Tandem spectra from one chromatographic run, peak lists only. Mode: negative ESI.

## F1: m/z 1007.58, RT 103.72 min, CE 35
peak_mz	Rel. Int.
397.26	999
953.35	881
293.28	865
691.30	300
971.48	287
379.21	237
415.23	228
673.30	222
690.53	183
659.35	169
969.67	121
677.43	110
529.48	68
279.45	65
988.94	64
287.18	56
954.85	53
871.59	52
955.59	48
455.15	38
709.30	38
311.24	35
591.21	35
367.23	33
890.38	31

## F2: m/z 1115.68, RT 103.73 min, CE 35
peak_mz	Rel. Int.
1098.99	999
1001.76	933
647.83	677
1056.34	619
1026.94	614
1100.40	581
1016.32	528
337.64	501
1024.95	492
999.02	458
959.35	457
1054.77	402
811.68	357
1073.38	308
776.72	292
1080.95	283
731.68	261
972.97	261
1099.70	180
485.49	155
839.96	152
719.63	136
823.64	127
464.35	109
551.90	109

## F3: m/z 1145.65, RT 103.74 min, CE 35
peak_mz	Rel. Int.
986.14	999
1081.69	967
465.42	923
1107.98	729
707.36	654
825.92	641
1042.30	454
988.95	402
1074.02	339
1012.37	313
903.14	243
1109.53	228
625.55	202
958.47	139

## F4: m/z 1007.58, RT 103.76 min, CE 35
peak_mz	Rel. Int.
397.20	999
953.39	946
293.33	826
673.27	383
691.27	360
971.62	263
379.11	253
659.27	251
415.39	201
970.88	155
677.31	128
675.43	91
709.45	79
969.38	60
919.20	60
635.21	54
311.29	50
515.87	45
877.16	41
295.19	38
952.77	38
601.64	36
575.56	35
870.09	34
989.42	32

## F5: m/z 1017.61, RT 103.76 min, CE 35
peak_mz	Rel. Int.
922.92	999
998.87	796
871.55	680
916.01	673
954.81	658
653.54	496
759.54	476
619.33	436
669.20	433
494.61	394
837.37	373
957.96	373
972.91	365
964.82	306
981.64	286
362.17	229
785.09	145
959.82	130

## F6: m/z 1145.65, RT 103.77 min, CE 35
peak_mz	Rel. Int.
1080.80	999
1127.51	550
1085.17	363
1063.89	352
610.72	302
959.62	293
1115.29	276
1100.59	215
1128.22	215
1029.93	213
806.55	198
331.28	172
631.84	129
941.42	112
904.37	102
876.95	94
1034.84	77
656.38	76
1109.67	68

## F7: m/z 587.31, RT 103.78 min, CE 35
peak_mz	Rel. Int.
569.49	999
311.28	810
467.25	628
293.38	582
533.33	350
527.07	305
551.56	237
309.31	220
542.96	151
568.24	127
283.38	119
549.47	114
415.53	109
471.55	105
543.61	104
487.14	103
513.62	98
458.63	96
243.24	88
528.52	88
275.23	84
442.27	81
485.59	78
498.38	78
253.23	71
240.83	66
501.73	63
531.57	63

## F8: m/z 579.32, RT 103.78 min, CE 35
peak_mz	Rel. Int.
479.30	999
561.45	70
535.30	32
405.20	32

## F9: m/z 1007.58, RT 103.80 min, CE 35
peak_mz	Rel. Int.
293.37	999
397.23	847
953.23	659
673.23	540
691.38	485
415.32	343
659.12	341
677.21	247
970.94	193
379.13	169
971.72	149
988.80	96
709.05	95
279.46	71
305.17	64
948.91	64
955.50	57
688.47	56
989.73	56
987.28	52
937.32	50
916.09	45
589.59	42
969.75	41
309.50	40
295.34	37
919.39	37
892.89	34

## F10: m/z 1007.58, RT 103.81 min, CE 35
peak_mz	Rel. Int.
954.33	999
293.28	879
397.19	718
972.64	436
398.28	356
674.36	300
692.12	287
673.17	276
953.02	260
691.28	257
415.24	231
659.20	198
379.23	189
990.66	180
294.30	155
416.14	150
678.23	148
971.84	145
660.30	112
555.36	111
709.54	103
677.30	93
357.37	92
915.72	89
970.67	87
964.81	70
582.23	64
733.88	60

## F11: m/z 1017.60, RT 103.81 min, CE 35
peak_mz	Rel. Int.
999.23	999
988.83	774
825.82	642
737.24	621
971.32	613
627.53	602
966.03	595
981.21	504
863.72	429
1000.01	382
399.60	363
713.61	308
373.23	271
407.48	231
609.35	227
886.53	220
295.34	109
647.65	102
983.55	99

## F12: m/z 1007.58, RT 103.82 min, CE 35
peak_mz	Rel. Int.
397.20	999
973.12	533
293.16	530
953.32	449
415.33	441
673.27	331
679.33	307
691.13	291
294.28	205
973.83	188
311.41	145
659.23	144
955.79	124
398.14	123
971.15	99
379.70	98
295.39	94
379.00	91
692.25	75
399.11	73
954.44	70
677.35	67
674.43	65
991.37	63
955.18	62
693.46	60
709.24	56
990.22	51

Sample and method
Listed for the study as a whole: food metagenome, blank sample
Mass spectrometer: LTQ-FT (Thermo Fisher Scientific)
Run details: food: Bread; organism: food metagenome
Study: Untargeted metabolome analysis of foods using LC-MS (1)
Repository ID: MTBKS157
